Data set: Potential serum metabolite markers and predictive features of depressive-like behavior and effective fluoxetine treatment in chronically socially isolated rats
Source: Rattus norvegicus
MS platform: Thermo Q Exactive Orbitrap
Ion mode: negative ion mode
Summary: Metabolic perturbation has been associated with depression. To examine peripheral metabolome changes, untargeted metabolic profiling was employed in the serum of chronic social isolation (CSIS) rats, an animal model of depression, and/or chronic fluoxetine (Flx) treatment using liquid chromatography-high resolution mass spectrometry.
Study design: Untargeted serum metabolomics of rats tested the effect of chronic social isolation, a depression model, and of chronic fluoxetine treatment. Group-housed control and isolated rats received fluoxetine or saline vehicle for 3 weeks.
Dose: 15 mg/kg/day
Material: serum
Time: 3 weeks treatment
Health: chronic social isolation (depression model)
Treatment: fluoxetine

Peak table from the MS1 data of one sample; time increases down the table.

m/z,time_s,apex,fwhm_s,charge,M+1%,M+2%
711.301,271,1.1e5,13,1,46,-
166.052,271,7.3e4,66,-,-,-
188.950,271,7.2e4,56,-,-,-
246.008,271,6.2e4,20,-,-,-
363.049,271,5.7e4,17,-,-,-
303.018,271,5.6e4,20,-,-,-
581.333,271,5.3e4,20,1,31,-
151.041,271,5.0e4,20,-,-,-
225.986,271,4.8e4,23,-,-,-
503.104,271,4.8e4,17,-,-,-
677.106,271,4.2e4,17,-,-,-
79.956,271,3.1e4,23,-,-,-
291.089,271,2.6e4,27,-,-,-
351.057,271,2.4e4,56,-,-,-
246.098,271,2.3e4,13,-,-,-
365.046,271,2.1e4,13,-,-,-
725.279,271,1.9e4,13,-,-,-
287.044,271,1.7e4,13,-,-,-
89.008,271,1.7e4,49,-,-,-
181.019,271,1.6e4,17,-,-,-
488.976,271,1.4e4,13,-,-,-
195.034,271,1.4e4,93,-,-,-
611.380,271,1.0e4,30,-,-,-
153.020,271,7.9e3,27,-,-,-
540.082,274,3.2e5,13,1,25,-
267.072,274,8.0e4,17,-,-,-
257.044,274,6.9e4,17,-,-,-
269.961,274,5.8e4,30,-,-,-
399.051,274,3.4e4,17,-,-,-
187.862,274,3.3e4,106,-,-,-
271.958,274,2.8e4,20,-,-,-
80.965,274,2.6e4,17,-,-,-
311.098,274,2.3e4,13,-,-,-
510.253,274,2.2e4,27,-,-,-
266.107,274,1.9e4,20,-,-,-
794.343,274,1.8e4,13,-,-,-
731.266,274,1.7e4,23,-,-,-
171.833,274,1.3e4,43,-,-,-
162.024,274,1.3e4,47,-,-,-
167.036,274,1.0e4,66,-,-,-
425.012,278,4.8e5,17,1,19,8
134.896,278,4.5e5,46,-,-,-
496.274,278,3.2e5,36,1,27,-
446.994,278,2.8e5,23,1,17,7
672.075,278,2.5e5,17,1,25,-
291.959,278,1.4e5,17,-,-,-
132.047,278,1.1e5,20,-,-,-
205.072,278,8.8e4,17,-,-,-
79.957,278,8.1e4,17,-,-,-
442.038,278,7.9e4,17,-,-,-
709.284,278,7.8e4,20,1,31,-
229.049,278,6.7e4,17,-,-,-
79.957,278,4.9e4,17,-,-,-
655.049,278,4.6e4,17,-,-,-
677.031,278,3.6e4,17,-,-,-
164.837,278,3.4e4,23,-,-,-
279.990,278,3.3e4,20,-,-,-
462.968,278,2.6e4,20,-,-,-
276.018,278,2.3e4,20,-,-,-
231.045,278,2.2e4,13,-,-,-
145.015,278,2.0e4,49,-,-,-
464.967,278,1.9e4,13,-,-,-
718.522,278,1.5e4,17,-,-,-
179.884,278,1.5e4,20,-,-,-
99.046,278,1.4e4,166,-,-,-
498.102,278,1.1e4,13,-,-,-
155.953,278,1.1e4,47,-,-,-
229.977,281,5.0e5,20,1,8,5
211.995,281,1.4e5,17,-,-,-
211.993,281,1.3e5,20,-,-,-
136.893,281,9.9e4,43,-,-,-
108.047,281,7.3e4,23,-,-,-
310.116,281,6.5e4,17,-,-,-
388.034,281,5.5e4,23,-,-,-
152.036,281,5.4e4,23,-,-,-
409.023,281,4.6e4,30,-,-,-
445.002,281,4.4e4,17,-,-,-
93.010,281,4.2e4,20,-,-,-
135.896,281,4.0e4,30,-,-,-
470.070,281,3.5e4,17,-,-,-
169.835,281,3.4e4,20,-,-,-
491.080,281,3.1e4,17,-,-,-
167.838,281,2.9e4,23,-,-,-
150.021,281,2.5e4,20,-,-,-
69.009,281,2.4e4,189,-,-,-
170.834,281,2.1e4,23,-,-,-
442.986,281,2.1e4,13,-,-,-
132.901,281,2.0e4,40,-,-,-
125.874,281,1.9e4,17,-,-,-
398.936,281,1.9e4,20,-,-,-
137.906,281,1.7e4,17,-,-,-
273.979,281,1.7e4,66,-,-,-
240.979,281,1.6e4,20,-,-,-
289.039,281,1.4e4,17,-,-,-
257.820,281,1.4e4,33,-,-,-
354.026,281,1.3e4,17,-,-,-
137.893,281,1.1e4,60,-,-,-
329.969,281,1.1e4,13,-,-,-
729.274,281,9.6e3,17,-,-,-
148.042,281,7.6e3,30,-,-,-
86.000,284,3.1e5,46,-,-,-
563.055,284,1.5e5,13,-,-,-
278.070,284,5.9e4,27,-,-,-
115.016,284,4.5e4,13,-,-,-
350.045,284,3.0e4,13,-,-,-
541.161,284,2.3e4,13,-,-,-
276.984,284,2.0e4,17,-,-,-
510.071,284,2.0e4,17,-,-,-
328.151,284,1.8e4,17,-,-,-
512.086,284,1.8e4,13,-,-,-
89.042,284,1.7e4,53,-,-,-
681.987,284,1.4e4,13,-,-,-
239.002,284,1.1e4,17,-,-,-
137.037,288,4.2e5,13,1,9,-
296.980,288,1.1e5,33,-,-,-
212.016,288,5.2e4,20,-,-,-
93.047,288,4.5e4,13,-,-,-
242.013,288,3.9e4,20,-,-,-
380.175,288,3.7e4,106,-,-,-
387.050,288,3.0e4,13,-,-,-
466.983,288,2.8e4,20,-,-,-
329.103,288,2.2e4,20,-,-,-
200.032,288,2.1e4,13,-,-,-
106.982,288,1.4e4,13,-,-,-
341.088,288,1.2e4,17,-,-,-
68.996,288,1.0e4,30,-,-,-
91.004,291,2.9e5,20,-,-,-
299.077,291,1.9e5,20,1,15,-
294.102,291,1.2e5,23,1,16,-
173.058,291,8.6e4,16,-,-,-
209.067,291,7.3e4,43,-,-,-
246.992,291,5.6e4,23,-,-,-
206.014,291,5.4e4,16,-,-,-
554.316,291,4.0e4,20,-,-,-
293.124,291,3.8e4,30,-,-,-
297.062,291,3.7e4,50,-,-,-
201.035,291,3.6e4,37,-,-,-
244.029,291,3.1e4,20,-,-,-
567.317,291,2.9e4,27,1,27,-
410.016,291,2.4e4,30,-,-,-
362.073,291,2.0e4,23,-,-,-
375.194,291,1.9e4,33,-,-,-
158.047,291,1.9e4,20,-,-,-
370.114,291,1.8e4,16,-,-,-
445.190,291,1.3e4,30,-,-,-
579.391,291,1.2e4,20,-,-,-
316.970,291,1.1e4,13,-,-,-
318.065,291,1.1e4,30,-,-,-
861.550,291,1.0e4,33,-,-,-
98.908,291,1.0e4,63,-,-,-
149.025,291,7.9e3,33,-,-,-
218.067,294,2.0e5,20,-,-,-
130.052,294,1.2e5,23,1,7,-
133.052,294,8.8e4,114,-,-,-
89.047,294,7.5e4,50,-,-,-
157.026,294,5.6e4,16,-,-,-
89.034,294,4.2e4,50,-,-,-
253.093,294,1.8e4,43,-,-,-
91.004,298,3.8e5,76,-,-,-
92.035,298,2.9e5,23,-,-,-
126.937,298,2.6e5,20,-,-,-
129.057,298,2.3e5,64,-,-,-
134.048,298,2.0e5,17,-,-,-
259.018,298,4.3e4,17,-,-,-
220.977,298,3.5e4,23,-,-,-
358.956,298,2.3e4,13,-,-,-
146.984,298,2.2e4,43,-,-,-
277.083,298,2.1e4,17,-,-,-
373.039,298,1.8e4,27,-,-,-
112.042,298,1.3e4,40,-,-,-
210.041,298,1.2e4,13,-,-,-
174.078,298,1.2e4,27,-,-,-
250.039,298,1.1e4,20,-,-,-
88.041,298,1.1e4,33,-,-,-
149.046,301,8.8e4,13,-,-,-
115.005,301,3.5e4,27,-,-,-
254.964,301,3.3e4,20,-,-,-
204.013,301,2.8e4,23,-,-,-
309.174,301,1.9e4,70,-,-,-
352.143,301,1.8e4,23,-,-,-
252.979,301,1.4e4,17,-,-,-
386.066,301,1.4e4,37,-,-,-
232.008,301,1.3e4,33,-,-,-
281.984,301,1.1e4,27,-,-,-
123.034,301,1.1e4,17,-,-,-
104.955,301,9.0e3,27,-,-,-
230.997,304,3.0e5,20,1,10,-
185.023,304,2.1e5,27,1,6,31
146.967,304,1.3e5,40,-,-,-
195.052,304,1.1e5,47,1,7,-
553.302,304,6.3e4,23,1,30,-
205.072,304,6.1e4,27,-,-,-
260.002,304,6.0e4,33,-,-,-
63.747,304,5.6e4,20,-,-,-
323.071,304,5.4e4,20,-,-,-
176.018,304,4.8e4,20,-,-,-
248.078,304,4.3e4,17,-,-,-
239.078,304,4.3e4,23,-,-,-
177.030,304,3.7e4,86,-,-,-
93.010,304,3.6e4,30,-,-,-
188.003,304,3.3e4,17,-,-,-
212.042,304,3.3e4,33,-,-,-
176.994,304,2.0e4,40,-,-,-
174.003,304,1.5e4,13,-,-,-
531.854,304,1.5e4,17,-,-,-
353.200,304,1.3e4,70,-,-,-
150.993,304,1.1e4,117,-,-,-
162.941,304,1.1e4,30,-,-,-
187.062,304,9.0e3,53,-,-,-
154.016,304,8.4e3,20,-,-,-
197.809,308,2.4e5,20,-,-,-
195.811,308,1.7e5,40,-,-,-
178.881,308,1.2e5,43,-,-,-
199.806,308,1.1e5,23,-,-,-
254.993,308,8.4e4,27,-,-,-
71.014,308,7.7e4,20,-,-,-
180.880,308,4.8e4,40,-,-,-
138.032,308,3.8e4,30,-,-,-
272.050,308,3.7e4,20,-,-,-
156.031,308,3.0e4,27,-,-,-
239.104,308,2.4e4,30,-,-,-
201.803,308,1.9e4,53,-,-,-
240.979,308,1.8e4,30,-,-,-
171.987,308,1.5e4,33,-,-,-
326.188,308,1.4e4,33,-,-,-
232.083,308,1.4e4,20,-,-,-
316.050,308,1.3e4,13,-,-,-
277.074,308,1.3e4,23,-,-,-
343.095,308,1.3e4,13,-,-,-
255.027,308,1.2e4,17,-,-,-
421.147,308,1.0e4,17,-,-,-
305.034,311,2.2e5,23,1,13,6
335.110,311,2.1e5,20,1,21,-
157.028,311,2.0e5,10,1,8,68
421.110,311,5.3e4,20,-,-,-
365.120,311,4.6e4,17,-,-,-
89.048,311,4.5e4,23,-,-,-
433.158,311,4.3e4,13,-,-,-
125.073,311,4.3e4,23,-,-,-
351.105,311,4.1e4,17,-,-,-
127.053,311,3.4e4,27,-,-,-
155.047,311,2.5e4,13,-,-,-
169.063,311,2.0e4,23,-,-,-
406.982,311,1.7e4,13,-,-,-
143.084,311,1.7e4,13,-,-,-
325.096,311,1.4e4,37,-,-,-
151.016,311,1.0e4,23,-,-,-
122.900,311,1.0e4,43,-,-,-
103.041,314,2.5e5,13,-,-,-
167.057,314,2.1e5,13,-,-,-
219.069,314,1.7e5,20,-,-,-
250.068,314,1.2e5,20,-,-,-
132.031,314,7.9e4,23,-,-,-
431.098,314,7.5e4,13,-,-,-
308.110,314,7.4e4,23,-,-,-
265.083,314,6.3e4,17,-,-,-
211.083,314,4.9e4,17,-,-,-
251.095,314,4.9e4,13,-,-,-
145.063,314,4.8e4,20,-,-,-
218.072,314,3.8e4,20,-,-,-
223.050,314,3.2e4,17,-,-,-
539.286,314,3.2e4,20,-,-,-
281.091,314,3.1e4,20,-,-,-
235.063,314,3.0e4,13,-,-,-
186.042,314,2.9e4,40,-,-,-
249.079,314,2.8e4,13,-,-,-
197.007,314,2.8e4,47,-,-,-
378.159,314,2.7e4,50,-,-,-
551.119,314,2.6e4,13,-,-,-
204.052,314,2.5e4,20,-,-,-
255.089,314,2.4e4,30,-,-,-
305.069,314,2.3e4,13,-,-,-
330.092,314,2.1e4,13,-,-,-
247.028,314,1.7e4,20,-,-,-
339.054,314,1.6e4,23,-,-,-
89.036,314,1.5e4,13,-,-,-
327.015,314,1.5e4,13,-,-,-
175.019,314,1.4e4,53,-,-,-
225.047,314,1.4e4,13,-,-,-
417.177,314,1.1e4,33,-,-,-
556.332,314,1.1e4,23,-,-,-
161.843,314,1.1e4,30,-,-,-
887.559,314,9.8e3,30,-,-,-
230.067,314,9.6e3,13,-,-,-
168.016,314,9.2e3,36,-,-,-
411.108,318,9.5e4,17,1,18,32
92.929,318,5.9e4,43,-,-,-
438.127,318,5.0e4,17,-,-,-
269.990,318,4.2e4,13,-,-,-
94.926,318,4.0e4,33,-,-,-
323.060,318,3.9e4,23,-,-,-
421.136,318,3.7e4,17,-,-,-
234.008,318,3.7e4,17,-,-,-
263.077,318,2.7e4,27,-,-,-
242.971,318,2.5e4,17,-,-,-
189.859,318,2.2e4,33,-,-,-
133.015,318,1.8e4,30,-,-,-
269.947,318,1.6e4,91,-,-,-
141.869,318,1.6e4,50,-,-,-
257.820,318,1.6e4,44,-,-,-
165.031,318,1.3e4,111,-,-,-
244.968,318,1.3e4,17,-,-,-
154.997,318,1.2e4,23,-,-,-
236.060,318,1.1e4,13,-,-,-
383.027,318,1.0e4,13,-,-,-
472.079,318,9.2e3,27,-,-,-
119.948,321,7.7e4,50,-,-,-
337.039,321,5.2e4,27,-,-,-
201.054,321,5.0e4,20,-,-,-
165.078,321,2.0e4,30,-,-,-
94.005,321,1.7e4,196,-,-,-
232.984,321,1.5e4,47,-,-,-
162.979,321,1.3e4,43,-,-,-
423.129,321,1.1e4,33,-,-,-
183.042,321,1.1e4,23,-,-,-
189.998,321,1.1e4,43,-,-,-
86.000,324,3.8e5,24,-,-,-
66.010,324,1.8e5,30,-,-,-
429.082,324,1.3e5,13,-,-,-
93.010,324,5.3e4,24,-,-,-
99.927,324,4.4e4,199,-,-,-
255.822,324,2.1e4,44,-,-,-
125.874,324,2.1e4,27,-,-,-
456.073,324,1.2e4,17,-,-,-
138.972,324,1.1e4,70,-,-,-
221.903,324,1.1e4,30,-,-,-
186.013,324,9.6e3,17,-,-,-
165.057,324,9.2e3,63,-,-,-
157.052,324,8.5e3,63,-,-,-
277.002,328,3.1e5,24,1,10,5
197.046,328,4.1e4,24,-,-,-
121.945,328,2.7e4,47,-,-,-
431.143,328,2.6e4,17,-,-,-
343.140,328,9.8e3,30,-,-,-
467.061,331,4.7e5,17,1,14,-
227.998,331,4.1e5,20,1,9,5
111.021,331,3.3e5,20,-,-,-
230.115,331,3.3e5,17,1,13,-
349.089,331,3.0e5,17,1,16,-
92.035,331,2.9e5,20,-,-,-
419.095,331,2.9e5,20,1,20,-
110.026,331,2.7e5,17,-,-,-
331.078,331,2.7e5,14,1,12,-
126.937,331,2.5e5,44,-,-,-
363.105,331,2.4e5,17,1,12,-
487.132,331,1.6e5,14,-,-,-
200.057,331,1.5e5,14,-,-,-
140.037,331,1.2e5,17,-,-,-
152.036,331,1.2e5,14,-,-,-
160.843,331,1.2e5,37,-,-,-
162.840,331,1.1e5,33,-,-,-
472.066,331,1.0e5,17,-,-,-
523.108,331,9.8e4,14,-,-,-
404.967,331,9.2e4,20,-,-,-
406.963,331,8.6e4,20,1,11,34
122.026,331,7.8e4,20,-,-,-
375.130,331,5.8e4,20,-,-,-
521.072,331,4.9e4,17,-,-,-
371.006,331,4.8e4,17,-,-,-
311.050,331,4.8e4,17,-,-,-
357.056,331,4.5e4,20,-,-,-
341.080,331,4.2e4,20,-,-,-
367.045,331,4.0e4,20,-,-,-
474.184,331,3.7e4,27,-,-,-
373.002,331,3.4e4,17,-,-,-
244.029,331,3.4e4,20,-,-,-
280.950,331,3.2e4,14,-,-,-
60.767,331,3.1e4,14,-,-,-
293.110,331,3.0e4,20,-,-,-
525.105,331,2.8e4,14,-,-,-
124.042,331,2.6e4,17,-,-,-
69.761,331,2.5e4,14,-,-,-
148.042,331,2.4e4,17,-,-,-
206.050,331,2.4e4,24,-,-,-
102.958,331,2.4e4,50,-,-,-
401.084,331,2.3e4,17,-,-,-
153.032,331,2.3e4,27,-,-,-
187.110,331,2.0e4,20,-,-,-
297.153,331,1.9e4,37,-,-,-
509.217,331,1.7e4,14,-,-,-
294.065,331,1.7e4,17,-,-,-
145.925,331,1.7e4,44,-,-,-
307.969,331,1.6e4,20,-,-,-
391.100,331,1.6e4,14,-,-,-
167.838,331,1.5e4,33,-,-,-
191.011,331,1.2e4,147,-,-,-
127.872,331,1.2e4,60,-,-,-
145.042,331,1.1e4,17,-,-,-
96.923,331,1.1e4,17,-,-,-
68.014,331,9.7e3,104,-,-,-
513.136,334,1.3e5,17,-,-,-
123.972,334,1.0e5,17,-,-,-
244.060,334,6.3e4,14,-,-,-
71.014,334,6.0e4,34,-,-,-
402.115,334,3.4e4,14,-,-,-
164.837,334,3.4e4,40,-,-,-
82.030,334,3.0e4,24,-,-,-
297.956,334,2.2e4,14,-,-,-
360.998,334,2.1e4,10,-,-,-
165.907,334,2.0e4,17,-,-,-
